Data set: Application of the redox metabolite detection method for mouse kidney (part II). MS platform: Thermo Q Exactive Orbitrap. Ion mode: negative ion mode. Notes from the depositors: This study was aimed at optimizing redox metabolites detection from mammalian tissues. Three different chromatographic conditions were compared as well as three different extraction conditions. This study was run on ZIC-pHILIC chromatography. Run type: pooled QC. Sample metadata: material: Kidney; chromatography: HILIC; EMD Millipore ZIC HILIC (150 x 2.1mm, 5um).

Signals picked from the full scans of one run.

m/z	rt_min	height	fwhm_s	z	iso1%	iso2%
126.987	6.32	1.7e5	18	-	-	-
185.969	6.32	1.6e5	24	-	-	-
223.005	6.32	1.3e5	13	2	20	-
142.015	6.32	1.3e5	18	-	-	-
155.993	6.32	1.2e5	16	-	-	-
194.002	6.32	1.1e5	16	-	-	-
341.036	6.32	8.7e4	15	-	-	-
218.031	6.32	7.9e4	24	-	-	-
251.516	6.34	2.6e5	17	-	-	-
146.046	6.35	6.6e5	18	-	-	-
432.085	6.35	4.7e5	21	-	-	-
478.990	6.35	1.5e5	19	1	19	6
865.182	6.35	9.4e4	25	-	-	-
71.014	6.37	4.6e5	37	-	-	-
83.014	6.37	3.6e5	40	-	-	-
228.993	6.37	2.3e5	25	-	-	-
239.018	6.37	1.9e5	15	-	-	-
137.036	6.37	1.4e5	21	-	-	-
137.941	6.37	1.1e5	86	-	-	-
173.057	6.37	9.8e4	30	-	-	-
159.078	6.37	9.0e4	21	-	-	-
189.041	6.40	6.0e5	16	-	-	-
359.002	6.40	4.6e5	13	1	19	11
229.959	6.40	2.4e5	28	-	-	-
529.071	6.40	1.2e5	15	1	12	-
177.092	6.42	2.5e5	179	-	-	-
353.037	6.42	2.3e5	15	-	-	-
184.961	6.42	8.2e4	18	-	-	-
161.009	6.44	5.3e5	19	-	-	-
169.098	6.44	7.8e4	31	-	-	-
136.040	6.47	6.6e5	18	-	-	-
154.051	6.47	2.7e5	19	-	-	-
381.021	6.47	9.1e4	15	-	-	-
207.051	6.47	8.3e4	13	-	-	-
295.885	6.49	1.2e5	29	-	-	-
421.183	6.49	2.6e5	19	1	22	-
359.039	6.49	1.6e5	12	1	5	-
191.010	6.49	1.1e5	12	-	-	-
376.065	6.49	9.0e4	11	-	-	-
155.046	6.52	3.8e5	18	-	-	-
86.000	6.52	1.2e5	52	-	-	-
155.108	6.52	1.1e5	59	-	-	-
216.099	6.52	8.2e4	13	-	-	-
78.959	6.52	8.0e4	15	-	-	-
246.996	6.52	7.6e4	7	-	-	-
406.113	6.54	7.9e4	12	-	-	-
464.189	6.54	7.8e4	18	1	10	-
207.004	6.54	3.9e5	16	-	-	-
242.078	6.54	3.1e5	21	1	14	-
99.045	6.54	1.5e5	22	-	-	-
388.059	6.54	1.0e5	16	-	-	-
297.883	6.54	9.7e4	24	-	-	-
267.098	6.54	8.3e4	20	-	-	-
130.023	6.57	7.8e5	7	-	-	-
293.997	6.57	2.4e5	29	-	-	-
199.098	6.57	1.9e5	28	-	-	-
221.067	6.57	1.6e5	18	-	-	-
322.003	6.57	1.2e5	24	-	-	-
143.035	6.57	1.2e5	37	-	-	-
129.014	6.57	1.1e5	6	-	-	-
110.985	6.57	9.4e4	16	-	-	-
460.900	6.57	8.1e4	14	-	-	-
417.572	6.59	2.3e5	19	-	-	-
390.037	6.59	1.7e5	18	-	-	-
399.031	6.59	1.1e5	15	-	-	-
391.033	6.62	6.9e5	19	1	12	-
193.024	6.62	3.8e5	27	-	-	-
158.046	6.62	9.7e4	24	-	-	-
385.052	6.62	9.3e4	18	-	-	-
191.029	6.64	2.0e5	16	-	-	-
191.027	6.64	1.2e5	15	-	-	-
217.016	6.64	1.2e5	22	-	-	-
152.981	6.64	1.1e5	88	-	-	-
412.110	6.64	9.6e4	15	-	-	-
224.011	6.64	8.3e4	59	-	-	-
261.006	6.64	8.2e4	19	-	-	-
294.994	6.66	8.9e5	29	-	-	-
189.088	6.67	2.9e5	25	-	-	-
405.029	6.67	2.5e5	16	1	17	-
182.964	6.67	1.1e5	108	-	-	-
275.997	6.67	1.1e5	24	-	-	-
350.110	6.67	9.3e4	18	-	-	-
836.156	6.67	8.4e4	18	-	-	-
217.108	6.69	4.0e5	18	-	-	-
316.152	6.69	2.9e5	15	-	-	-
372.971	6.71	2.0e5	33	-	-	-
129.015	6.72	1.3e5	7	-	-	-
157.572	6.72	8.9e4	18	-	-	-
293.114	6.74	4.0e5	18	-	-	-
213.001	6.74	3.4e5	25	-	-	-
153.030	6.74	1.2e5	13	-	-	-
252.994	6.74	1.1e5	15	-	-	-
387.018	6.74	1.1e5	31	1	6	-
380.157	6.76	7.9e4	15	1	9	-
333.019	6.77	4.3e5	19	1	17	-
222.098	6.77	1.4e5	16	-	-	-
151.019	6.77	1.3e5	13	-	-	-
180.034	6.77	1.2e5	19	-	-	-
76.970	6.79	6.6e5	79	-	-	-
249.055	6.79	3.0e5	15	-	-	-
242.028	6.79	2.4e5	15	1	15	-
289.029	6.79	8.8e4	18	-	-	-
93.045	6.79	8.5e4	15	-	-	-
228.975	6.79	8.0e4	3	-	-	-
115.004	6.82	6.9e5	22	-	-	-
325.042	6.82	3.1e5	15	1	14	-
187.098	6.84	4.2e5	21	1	10	-
343.054	6.84	3.4e5	19	-	-	-
149.046	6.84	2.0e5	18	-	-	-
150.042	6.84	1.5e5	21	-	-	-
171.066	6.84	1.2e5	89	-	-	-
140.978	6.84	1.0e5	85	-	-	-
192.033	6.87	3.2e5	27	-	-	-
146.082	6.87	1.5e5	19	-	-	-
304.067	6.87	1.2e5	42	-	-	-
108.020	6.87	9.7e4	21	-	-	-
233.030	6.87	9.2e4	19	-	-	-
169.087	6.87	8.7e4	15	-	-	-
152.023	6.89	3.0e5	18	-	-	-
405.985	6.89	1.6e5	36	-	-	-
303.060	6.89	1.5e5	10	-	-	-
354.063	6.89	1.5e5	15	-	-	-
348.994	6.89	9.9e4	10	-	-	-
632.175	6.89	8.4e4	55	-	-	-
305.029	6.92	3.8e5	13	1	13	-
102.056	6.92	1.4e5	25	-	-	-
327.012	6.94	2.4e5	16	-	-	-
299.136	6.94	8.2e4	17	-	-	-
143.046	6.94	2.1e5	19	-	-	-
384.061	6.94	9.2e4	12	1	24	-
328.981	6.94	9.0e4	8	-	-	-
171.103	6.97	4.4e5	22	-	-	-
168.078	6.99	6.6e5	19	-	-	-
174.978	6.99	3.9e5	16	-	-	-
173.057	6.99	3.1e5	18	-	-	-
458.903	6.99	1.4e5	45	-	-	-
188.939	6.99	1.1e5	71	-	-	-
374.086	6.99	7.7e4	13	-	-	-
285.998	7.02	3.3e5	20	1	11	-
233.078	7.02	3.3e5	16	1	9	-
175.072	7.02	3.1e5	16	-	-	-
122.968	7.02	2.3e5	83	-	-	-
356.033	7.02	1.9e5	13	1	5	-
479.044	7.02	1.6e5	18	-	-	-
387.082	7.02	1.3e5	12	-	-	-
425.105	7.02	1.3e5	15	-	-	-
228.993	7.02	1.1e5	15	-	-	-
255.019	7.02	1.1e5	18	-	-	-
132.067	7.02	1.1e5	16	-	-	-
159.066	7.02	1.0e5	24	-	-	-
214.970	7.02	9.1e4	21	-	-	-
320.063	7.02	9.1e4	9	-	-	-
393.084	7.04	2.1e5	12	1	19	46
242.008	7.04	8.4e4	20	-	-	-
166.054	7.07	4.2e5	56	-	-	-
317.975	7.07	3.7e5	16	-	-	-
254.034	7.07	2.4e5	30	-	-	-
107.934	7.07	1.1e5	95	-	-	-
215.020	7.07	8.6e4	13	-	-	-
213.186	7.07	8.5e4	76	-	-	-
394.057	7.09	3.4e5	26	-	-	-
122.086	7.09	2.4e5	19	-	-	-
302.161	7.09	1.6e5	18	1	20	-
128.072	7.09	1.1e5	22	-	-	-
601.022	7.09	1.0e5	13	1	34	-
228.052	7.09	9.4e4	10	-	-	-
308.081	7.09	8.5e4	10	-	-	-
96.977	7.11	3.3e5	51	-	-	-
344.986	7.11	2.8e5	16	-	-	-
287.993	7.13	1.3e5	22	-	-	-
198.995	7.14	1.4e5	19	-	-	-
177.041	7.14	1.4e5	22	-	-	-
237.040	7.14	1.4e5	10	-	-	-
447.050	7.14	1.1e5	9	-	-	-
258.921	7.14	8.5e4	13	-	-	-
198.954	7.14	8.3e4	34	-	-	-
217.035	7.14	7.9e4	16	-	-	-
242.080	7.16	4.0e5	17	-	-	-
248.023	7.16	5.6e5	19	-	-	-
106.996	7.16	2.6e5	27	-	-	-
138.968	7.16	1.7e5	19	-	-	-
294.027	7.16	1.3e5	19	-	-	-
174.072	7.16	1.3e5	18	-	-	-
110.061	7.16	1.3e5	24	-	-	-
224.003	7.16	1.2e5	8	-	-	-
490.981	7.16	1.0e5	18	1	26	-
215.093	7.16	8.7e4	19	-	-	-
154.051	7.19	8.7e5	24	-	-	-
204.034	7.19	6.8e5	25	1	9	-
469.000	7.19	4.0e5	23	1	17	-
504.039	7.19	1.9e5	18	1	28	-
349.151	7.19	1.5e5	17	1	33	-
124.040	7.19	1.5e5	28	-	-	-
308.006	7.19	1.1e5	15	-	-	-
112.023	7.19	1.0e5	21	-	-	-
550.991	7.19	8.6e4	4	-	-	-
639.047	7.19	8.3e4	16	1	39	-
198.041	7.19	8.1e4	19	-	-	-
108.004	7.19	8.0e4	28	-	-	-
231.955	7.21	2.1e5	22	-	-	-
